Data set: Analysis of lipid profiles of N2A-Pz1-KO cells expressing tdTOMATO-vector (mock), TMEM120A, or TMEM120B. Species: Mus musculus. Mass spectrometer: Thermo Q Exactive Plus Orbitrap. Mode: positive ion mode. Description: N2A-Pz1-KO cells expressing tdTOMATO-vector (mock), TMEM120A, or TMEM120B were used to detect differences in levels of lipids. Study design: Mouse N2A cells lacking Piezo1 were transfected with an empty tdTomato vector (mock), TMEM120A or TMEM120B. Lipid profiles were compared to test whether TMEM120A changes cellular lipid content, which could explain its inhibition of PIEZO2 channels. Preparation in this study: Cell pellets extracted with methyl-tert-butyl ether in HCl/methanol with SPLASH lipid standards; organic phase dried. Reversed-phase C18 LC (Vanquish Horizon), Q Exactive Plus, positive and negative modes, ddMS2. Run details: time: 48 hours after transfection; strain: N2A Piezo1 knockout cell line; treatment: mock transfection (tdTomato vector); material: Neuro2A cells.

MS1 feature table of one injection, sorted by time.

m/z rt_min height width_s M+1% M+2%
400.3050 8.70 1.3e5 13 - -
498.3987 8.71 8.2e4 13 - -
356.3516 8.72 3.2e5 18 - -
512.4149 8.72 3.1e5 13 28 -
459.2496 8.72 1.3e5 12 35 -
570.3391 8.72 6.5e5 23 29 -
402.3570 8.72 3.4e5 13 - -
732.5452 8.72 2.9e5 13 - -
645.2999 8.72 1.2e5 17 - -
592.3210 8.72 8.6e4 21 - -
519.3265 8.72 7.3e4 16 - -
624.3214 8.74 1.9e5 19 26 -
498.2815 8.75 5.1e5 12 26 -
416.2999 8.75 1.1e5 13 - -
634.4513 8.76 3.4e5 13 38 -
518.3232 8.76 2.5e5 19 - -
372.3464 8.76 2.2e5 13 24 -
305.2679 8.76 1.4e5 18 - -
549.3009 8.76 1.3e5 16 - -
733.5486 8.76 1.1e5 13 - -
469.3923 8.76 1.1e5 14 - -
520.3194 8.76 9.0e4 15 - -
322.2945 8.77 2.6e5 22 - -
522.2583 8.78 3.5e5 12 32 -
672.3412 8.78 2.4e5 10 39 10
532.2792 8.78 1.1e5 13 - -
403.3603 8.78 9.0e4 11 - -
677.2965 8.78 8.5e4 15 - -
548.2973 8.79 4.5e5 14 - -
468.3886 8.79 3.8e5 13 - -
688.5191 8.79 3.3e5 15 - -
435.2497 8.79 8.4e4 11 43 -
608.2633 8.79 8.2e4 20 33 -
311.2574 8.80 2.4e5 15 - -
497.3317 8.80 1.6e5 17 - -
454.3730 8.80 7.6e4 13 - -
414.3570 8.81 8.1e4 15 - -
590.4252 8.82 4.6e5 13 40 10
485.2867 8.82 4.1e5 12 22 -
356.2788 8.82 1.7e5 13 - -
689.5226 8.82 1.2e5 15 - -
577.3830 8.83 1.1e5 8 25 -
598.3077 8.83 8.4e4 23 - -
644.4931 8.84 4.2e5 16 37 -
605.3074 8.84 4.0e5 16 31 9
467.2762 8.84 1.9e5 12 28 -
640.3445 8.84 1.7e5 17 - -
498.2581 8.84 1.2e5 16 24 -
375.2370 8.84 9.5e4 10 - -
357.3550 8.84 9.3e4 16 - -
616.3444 8.85 2.7e5 11 32 -
552.2923 8.85 1.0e5 23 - -
312.3254 8.86 9.8e4 13 - -
339.1950 8.86 9.4e4 12 - -
623.3179 8.87 5.4e5 18 - -
424.3624 8.87 3.3e5 16 30 -
317.2080 8.87 2.6e5 13 - -
350.2893 8.87 9.6e4 19 - -
313.2559 8.89 1.6e5 12 - -
340.2841 8.89 1.3e5 12 27 -
903.5452 8.89 7.6e4 6 44 -
546.3991 8.90 6.2e5 12 29 -
488.3247 8.90 7.3e4 11 - -
555.3759 8.90 7.2e4 11 39 -
600.4670 8.91 4.8e5 16 - -
496.2403 8.91 1.5e5 12 30 -
414.1821 8.91 9.9e4 13 - -
391.1061 8.91 7.8e4 13 - -
470.3497 8.91 7.2e4 13 74 -
570.3755 8.91 2.1e5 8 28 -
386.1507 8.91 1.4e5 11 26 -
358.2404 8.91 1.2e5 18 30 -
568.2612 8.91 7.6e4 11 - -
456.2289 8.92 4.4e5 12 29 -
454.2824 8.92 4.3e5 13 - -
448.2901 8.92 2.5e5 13 30 -
398.3621 8.92 1.0e5 21 - -
434.2660 8.92 8.6e4 13 - -
329.2105 8.93 2.2e5 13 23 -
526.3034 8.93 2.1e5 11 16 -
601.4704 8.93 1.8e5 15 27 -
410.3469 8.93 9.2e4 14 - -
538.3131 8.94 8.3e4 13 31 -
878.6394 8.94 7.5e4 14 53 -
454.3282 8.95 5.7e5 11 25 -
425.2138 8.95 5.0e5 13 26 -
471.2482 8.95 1.3e5 12 - -
484.3296 8.96 1.4e5 12 - -
476.3106 8.96 8.2e4 14 - -
504.3052 8.97 6.4e5 10 - -
329.1588 8.97 2.9e5 12 16 -
505.3555 8.97 2.4e5 12 - -
428.2764 8.97 1.6e5 16 - -
420.2584 8.97 1.2e5 13 - -
740.4330 8.97 7.4e4 23 - -
556.4409 8.97 5.4e5 17 - -
491.3402 8.97 3.1e5 12 - -
401.3448 8.98 5.2e5 12 12 -
380.3363 8.98 2.5e5 13 23 -
476.3210 8.98 1.6e5 11 - -
518.3463 8.98 1.4e5 11 25 -
559.3232 8.99 1.8e5 10 24 -
834.6133 8.99 1.7e5 15 - -
534.4145 8.99 9.0e4 8 - -
493.2918 9.00 5.2e5 12 - -
411.2498 9.00 1.7e5 14 31 -
325.2341 9.00 7.9e4 18 - -
346.3309 9.01 4.4e5 13 24 -
475.2812 9.01 1.0e5 9 - -
502.3727 9.02 5.9e5 12 32 -
528.3650 9.02 2.8e5 11 24 -
570.4566 9.02 1.8e5 17 38 -
505.3085 9.02 1.8e5 10 - -
424.3414 9.02 1.1e5 16 - -
528.3286 9.02 1.1e5 20 - -
835.6166 9.02 7.7e4 14 - -
313.2730 9.03 3.1e5 36 - -
365.3043 9.03 2.1e5 15 - -
366.3207 9.03 1.4e5 12 23 -
393.2392 9.04 3.2e5 16 - -
533.2840 9.04 1.8e5 11 37 -
304.2839 9.04 8.9e4 16 - -
790.5870 9.04 2.8e5 12 42 -
430.4247 9.04 2.4e5 11 46 -
626.4016 9.04 1.1e5 9 35 -
574.3131 9.05 3.8e5 17 33 -
313.1539 9.05 1.0e5 12 - -
314.2763 9.05 9.1e4 17 - -
404.3103 9.05 7.5e4 12 62 -
337.2730 9.06 1.9e5 14 - -
557.4444 9.06 1.7e5 16 - -
428.3728 9.06 1.5e5 11 32 -
484.3026 9.06 9.3e4 12 - -
361.2729 9.07 2.2e5 14 - -
353.2654 9.07 1.4e5 12 - -
527.4339 9.07 1.1e5 16 - -
331.2836 9.07 9.3e4 13 - -
440.2765 9.08 1.1e5 10 28 -
305.2469 9.08 7.5e4 65 - -
569.3421 9.09 5.5e5 15 14 -
305.2679 9.09 1.5e5 14 26 -
345.2265 9.09 1.1e5 12 - -
591.3242 9.09 1.1e5 14 - -
458.3468 9.10 4.7e5 13 29 -
336.3101 9.10 1.8e5 18 25 -
360.3102 9.10 8.1e4 26 - -
416.3727 9.10 7.4e4 24 - -
301.2367 9.10 3.1e5 13 24 -
406.3882 9.10 8.6e4 12 - -
746.5609 9.11 4.2e5 13 43 12
526.4304 9.11 3.2e5 21 - -
590.3206 9.11 3.2e5 12 - -
383.3300 9.11 1.5e5 8 31 -
455.3487 9.12 3.3e5 9 31 -
374.3257 9.12 2.6e5 13 - -
483.4079 9.12 1.1e5 17 - -
387.4017 9.13 5.7e5 13 - -
323.2185 9.13 4.4e5 11 21 -
332.2788 9.13 2.6e5 13 28 -
318.2632 9.13 1.5e5 19 - -
585.3388 9.14 2.8e5 12 41 -
310.2062 9.14 1.5e5 8 - -
301.2156 9.14 1.2e5 16 29 -
306.2546 9.14 7.3e4 6 - -
311.2937 9.15 1.6e5 12 19 -
647.3155 9.16 9.0e4 15 64 -
607.3231 9.17 3.5e5 12 38 -
459.2473 9.17 1.0e5 18 - -
388.4051 9.17 9.1e4 11 - -
702.5348 9.17 6.2e5 13 40 12
625.3337 9.17 4.4e5 19 39 -
470.2449 9.17 4.3e5 12 - -
414.3206 9.17 3.3e5 13 - -
319.2836 9.17 8.6e4 18 - -
484.3986 9.17 8.3e4 11 - -
363.2273 9.17 7.9e4 10 - -
512.4148 9.18 6.4e5 16 28 -
642.3602 9.18 8.5e4 19 - -
344.3791 9.18 8.4e4 10 - -
482.4043 9.19 4.0e5 17 - -
310.2370 9.19 3.5e5 11 - -
430.4055 9.19 1.1e5 13 - -
570.2557 9.19 1.0e5 19 - -
402.3933 9.19 7.5e4 12 - -
319.1897 9.20 1.6e5 12 30 -
386.3793 9.20 1.4e5 11 34 -
388.3413 9.20 1.0e5 16 - -
556.2109 9.20 9.7e4 11 - -
562.3276 9.20 8.8e4 10 - -
547.2593 9.20 7.2e4 19 - -
530.3210 9.21 4.5e5 10 - -
550.3129 9.21 2.7e5 20 34 -
463.1301 9.21 1.3e5 11 - -
346.2944 9.21 1.2e5 16 - -
554.3805 9.21 1.1e5 13 - -
419.2754 9.21 9.1e4 13 - -
415.3240 9.21 8.7e4 11 - -
1026.5615 9.21 7.5e4 8 - -
444.3675 9.22 2.2e5 11 - -
522.3353 9.22 2.0e5 10 - -
